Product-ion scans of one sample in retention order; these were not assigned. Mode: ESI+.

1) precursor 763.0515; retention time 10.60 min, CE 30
(184.0732 999)  (146.9812 289)  (579.5734 190)  (86.0967 105)  (703.5643 101)  (578.5671 81)  (502.3355 77)  (115.1074 60)  (427.7732 59)  (94.9544 56)  (225.0275 56)  (100.9436 55)

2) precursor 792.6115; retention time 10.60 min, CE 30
(146.9816 999)  (609.4851 873)  (733.4775 399)  (587.5033 291)  (86.0963 254)  (610.4890 108)  (184.0732 54)  (465.2371 47)  (734.4790 45)  (95.0853 38)  (588.5040 37)  (135.1165 24)  (109.1011 22)  (121.1010 20)  (609.5795 17)  (453.2399 17)  (88.0617 16)  (123.1166 16)  (83.0852 14)  (97.1009 14)  (733.3076 11)  (651.5233 11)  (263.2365 11)  (733.6481 11)

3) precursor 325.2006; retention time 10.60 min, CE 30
(123.0804 999)  (209.5095 904)  (197.0891 878)  (305.3987 790)  (294.3811 754)  (51.9779 744)

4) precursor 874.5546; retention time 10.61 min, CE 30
(609.4886 999)  (792.5568 847)  (146.9820 669)  (733.4760 638)  (184.0727 451)

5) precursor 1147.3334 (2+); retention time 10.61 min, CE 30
(184.0731 999)  (609.4861 215)  (792.5452 212)  (502.3297 148)  (432.0963 127)  (527.3045 119)  (623.7454 110)

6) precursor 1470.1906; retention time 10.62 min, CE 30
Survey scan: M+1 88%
(184.0731 999)  (185.0774 42)  (732.5561 32)  (733.5546 26)  (738.6363 15)  (1072.1064 11)  (984.8248 11)  (339.7204 10)  (330.3551 10)  (333.7781 10)  (344.0814 10)

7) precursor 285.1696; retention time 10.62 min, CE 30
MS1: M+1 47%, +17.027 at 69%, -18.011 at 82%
(55.9320 999)  (268.0063 987)  (217.7724 942)  (184.8063 925)

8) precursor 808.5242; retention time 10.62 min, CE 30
(184.0733 999)  (86.0963 29)  (124.9995 17)  (185.0763 10)

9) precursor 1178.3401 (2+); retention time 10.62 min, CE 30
(184.0731 999)  (609.4874 828)  (792.5561 796)  (793.5541 675)  (733.4839 606)  (610.4926 411)  (587.5025 232)  (913.9709 229)  (1649.7222 203)  (386.2844 201)  (245.1197 191)  (807.0295 187)  (162.2597 179)

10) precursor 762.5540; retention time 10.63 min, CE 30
(184.0732 999)  (578.5652 502)  (579.5695 359)  (146.9822 254)  (86.0963 254)  (702.5611 187)  (703.5643 185)  (521.7465 78)  (494.3829 74)  (564.8760 74)

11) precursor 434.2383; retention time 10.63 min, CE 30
(395.4117 999)  (247.1028 880)  (56.9105 788)  (66.0561 777)

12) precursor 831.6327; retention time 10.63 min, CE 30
(184.0725 999)  (146.9823 458)  (648.5039 453)  (349.7351 178)  (772.4882 163)  (480.3064 145)  (545.2752 143)  (731.1400 142)  (185.0774 138)

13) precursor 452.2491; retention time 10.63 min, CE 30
(133.0849 999)  (340.6807 995)  (201.9129 894)  (178.8966 880)  (260.7235 880)  (437.0109 864)  (109.8700 854)  (71.8887 850)  (135.1099 831)  (168.0795 825)  (56.9804 816)  (58.9720 814)  (87.0301 811)  (126.9302 809)  (282.8691 808)  (77.9495 803)  (274.0132 796)  (426.3531 787)  (289.9564 784)  (51.0348 775)  (308.7267 768)  (208.8276 759)  (266.0661 753)  (55.8993 750)  (242.1191 750)  (126.0868 729)  (320.2851 724)  (160.8565 722)

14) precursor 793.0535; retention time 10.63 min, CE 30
(146.9816 999)  (609.4852 632)  (610.4888 276)  (733.4777 271)  (86.0963 232)  (587.5035 222)  (734.4814 132)  (588.5047 93)  (184.0730 72)  (465.2379 36)  (95.0852 33)  (109.1008 23)  (135.1166 18)  (121.1008 14)  (123.1167 13)  (93.0695 13)  (147.9855 13)  (83.0852 12)  (149.1319 12)  (453.2422 11)  (107.0853 11)

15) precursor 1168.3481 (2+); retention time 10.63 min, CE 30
(184.0733 999)  (2259.2886 127)  (1819.4288 125)  (770.5696 118)  (502.3185 115)  (490.3340 108)  (319.1599 100)

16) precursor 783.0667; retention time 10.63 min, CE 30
(184.0732 999)  (185.0763 45)  (86.0964 35)  (124.9997 12)

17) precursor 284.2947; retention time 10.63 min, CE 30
(284.2950 999)  (132.4765 354)  (261.3626 352)  (57.2611 347)  (155.6833 341)  (72.6455 324)

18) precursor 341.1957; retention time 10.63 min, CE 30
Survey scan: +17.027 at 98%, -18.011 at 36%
(61.8950 999)  (148.0376 895)  (59.3779 826)  (172.1999 786)  (161.5033 738)

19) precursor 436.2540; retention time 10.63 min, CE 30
(149.0233 999)  (56.9352 896)  (281.4200 851)  (74.4876 788)  (238.4346 766)  (57.6037 754)  (94.1616 751)  (382.6081 727)

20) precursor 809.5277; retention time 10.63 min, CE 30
(184.0732 999)  (185.0765 101)  (86.0963 42)  (124.9994 19)

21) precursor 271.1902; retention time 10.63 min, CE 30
(242.4632 999)  (77.1740 965)  (236.0647 898)  (83.4995 861)  (83.8604 854)

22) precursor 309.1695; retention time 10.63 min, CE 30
(123.0804 999)  (97.7922 956)  (80.9771 926)

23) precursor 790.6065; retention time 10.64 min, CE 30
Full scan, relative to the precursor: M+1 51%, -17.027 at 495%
(184.0732 999)  (649.5197 200)  (365.3042 101)  (732.5423 63)  (86.0966 51)  (95.0852 47)  (119.0852 35)  (91.0540 33)  (91.0992 27)  (229.2859 27)  (138.0654 26)

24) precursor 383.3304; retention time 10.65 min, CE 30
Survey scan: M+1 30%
(383.3308 999)  (276.8207 255)  (266.0507 226)  (247.2428 213)  (151.1473 210)  (108.0026 203)  (140.0632 203)

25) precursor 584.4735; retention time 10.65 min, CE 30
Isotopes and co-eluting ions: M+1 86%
(133.0860 999)  (89.0598 987)  (385.3165 725)  (86.0323 692)  (126.8575 644)  (134.9510 625)

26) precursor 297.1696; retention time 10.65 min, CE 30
(206.7787 999)  (54.1901 918)  (270.1517 884)  (63.0844 875)  (148.2125 861)

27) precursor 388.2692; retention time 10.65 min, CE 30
(88.1118 999)  (79.2121 748)  (60.0741 738)  (199.3931 714)  (162.2796 697)

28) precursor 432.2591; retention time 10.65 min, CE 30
(88.1122 999)  (371.7569 980)  (403.9744 934)  (79.0906 832)  (62.0325 816)

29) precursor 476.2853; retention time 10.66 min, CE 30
(265.3398 999)  (463.1193 997)  (66.6173 978)  (270.2032 926)  (75.7764 890)

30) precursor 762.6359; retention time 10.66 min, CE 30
(184.0734 999)  (579.5673 617)  (703.5583 457)  (578.5622 415)  (146.9822 295)  (86.0963 238)  (702.5610 134)  (131.9007 101)  (630.3176 101)  (397.2279 91)  (102.0290 89)  (80.9544 89)

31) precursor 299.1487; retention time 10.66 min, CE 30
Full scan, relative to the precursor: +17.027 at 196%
(133.8734 999)  (68.0241 970)  (175.1109 964)  (132.0292 962)

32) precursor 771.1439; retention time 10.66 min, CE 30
(184.0733 999)  (185.0765 43)  (86.0962 25)  (124.9995 14)

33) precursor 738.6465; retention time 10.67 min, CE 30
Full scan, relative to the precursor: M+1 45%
(184.0734 999)  (86.0963 26)  (185.0764 12)  (124.9996 12)

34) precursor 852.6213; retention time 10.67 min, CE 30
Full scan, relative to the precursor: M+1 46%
(184.0732 999)  (766.3177 48)  (362.9848 47)  (502.3301 45)  (270.9040 41)

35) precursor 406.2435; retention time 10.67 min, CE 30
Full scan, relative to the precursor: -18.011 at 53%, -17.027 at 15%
(141.8952 999)  (205.9218 985)  (54.0541 978)  (80.0014 935)  (146.1775 930)  (312.7680 926)  (322.9660 921)  (153.1741 909)  (253.7518 891)  (188.9742 890)  (343.7578 888)  (196.7946 885)  (382.8265 860)  (110.9570 859)  (312.7129 844)  (64.9351 840)  (75.0916 830)  (302.3380 830)  (81.0066 827)  (99.0446 811)  (95.0544 809)  (332.7114 801)  (98.0147 792)  (129.1257 790)  (86.9421 788)  (183.9379 784)  (60.0045 781)  (189.0044 778)

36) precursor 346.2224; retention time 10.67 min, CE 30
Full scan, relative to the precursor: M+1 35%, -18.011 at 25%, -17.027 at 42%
(115.8112 999)  (51.0497 972)  (61.4159 909)  (55.4414 859)  (53.2817 830)  (211.9797 820)  (51.8961 781)

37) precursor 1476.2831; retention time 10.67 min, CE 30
(184.0731 999)  (185.0767 61)  (443.9635 21)  (161.8408 19)

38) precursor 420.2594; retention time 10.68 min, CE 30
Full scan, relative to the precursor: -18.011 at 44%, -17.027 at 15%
(70.6471 999)  (55.7024 919)  (68.6078 837)

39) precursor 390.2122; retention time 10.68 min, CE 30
(149.0229 999)  (167.0340 220)  (71.0856 145)  (115.0247 127)  (229.1130 120)  (267.9095 112)  (92.0641 110)

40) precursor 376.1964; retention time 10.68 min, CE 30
(364.2128 999)  (82.0389 930)  (130.7891 893)  (231.4097 890)  (299.5722 890)  (76.4813 868)  (165.6317 867)  (191.6530 843)  (60.3772 798)  (131.0711 763)

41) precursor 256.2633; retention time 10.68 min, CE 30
(256.2629 999)  (104.7431 242)  (239.9366 197)  (50.1653 189)  (78.6612 184)

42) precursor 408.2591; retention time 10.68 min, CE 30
(97.0650 999)  (54.2393 723)  (312.9214 703)  (166.6902 605)

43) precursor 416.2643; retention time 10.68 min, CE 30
(88.1119 999)  (84.1304 833)  (74.7273 803)  (107.9305 780)  (57.6611 748)  (188.0385 748)

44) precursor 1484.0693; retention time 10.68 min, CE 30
(184.0731 999)  (770.5718 102)  (1144.0144 29)  (635.4182 28)  (211.8450 27)  (594.1146 27)  (170.8968 26)

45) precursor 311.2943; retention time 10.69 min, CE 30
(226.4933 999)  (103.9575 953)  (71.9449 947)  (290.4841 933)  (80.7109 875)  (93.6744 852)  (196.5288 831)  (62.8522 797)  (51.7033 755)

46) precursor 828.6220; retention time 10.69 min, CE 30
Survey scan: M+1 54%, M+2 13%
(184.0732 999)  (770.5715 72)  (185.0758 14)  (125.0009 11)  (104.1068 10)

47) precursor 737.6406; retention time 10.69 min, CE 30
(184.0733 999)  (86.0963 23)  (124.9996 17)

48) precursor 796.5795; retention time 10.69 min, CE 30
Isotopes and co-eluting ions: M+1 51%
(184.0731 999)  (185.0765 143)  (86.0961 35)  (186.0773 19)  (125.0000 18)

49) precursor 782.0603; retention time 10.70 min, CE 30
(184.0731 999)  (86.0962 33)  (212.1039 19)  (146.9818 18)  (124.9999 17)

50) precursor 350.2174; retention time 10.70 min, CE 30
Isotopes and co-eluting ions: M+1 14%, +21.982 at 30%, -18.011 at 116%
(53.7566 999)  (50.8130 979)  (121.7722 961)  (260.6046 948)  (60.9044 918)  (145.0769 896)  (285.9733 875)  (117.4047 795)

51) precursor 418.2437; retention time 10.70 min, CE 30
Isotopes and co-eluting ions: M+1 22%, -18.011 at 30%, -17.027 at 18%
(88.1119 999)  (394.4475 562)  (68.0015 462)  (184.7847 448)  (152.9819 424)

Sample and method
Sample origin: Caenorhabditis elegans
Acquired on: Thermo Orbitrap ID-X Tribrid
Study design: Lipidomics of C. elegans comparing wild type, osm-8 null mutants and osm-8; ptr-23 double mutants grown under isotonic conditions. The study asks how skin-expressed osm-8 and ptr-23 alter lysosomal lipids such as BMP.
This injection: method: positive mode lipidomics, C18; medium: NGM plates with OP50, 51 mM NaCl; time: day 1 adult; genotype: osm-8(dr170) ptr-23(dr180) double mutant; material: whole worms (day 1 adults)
Dataset: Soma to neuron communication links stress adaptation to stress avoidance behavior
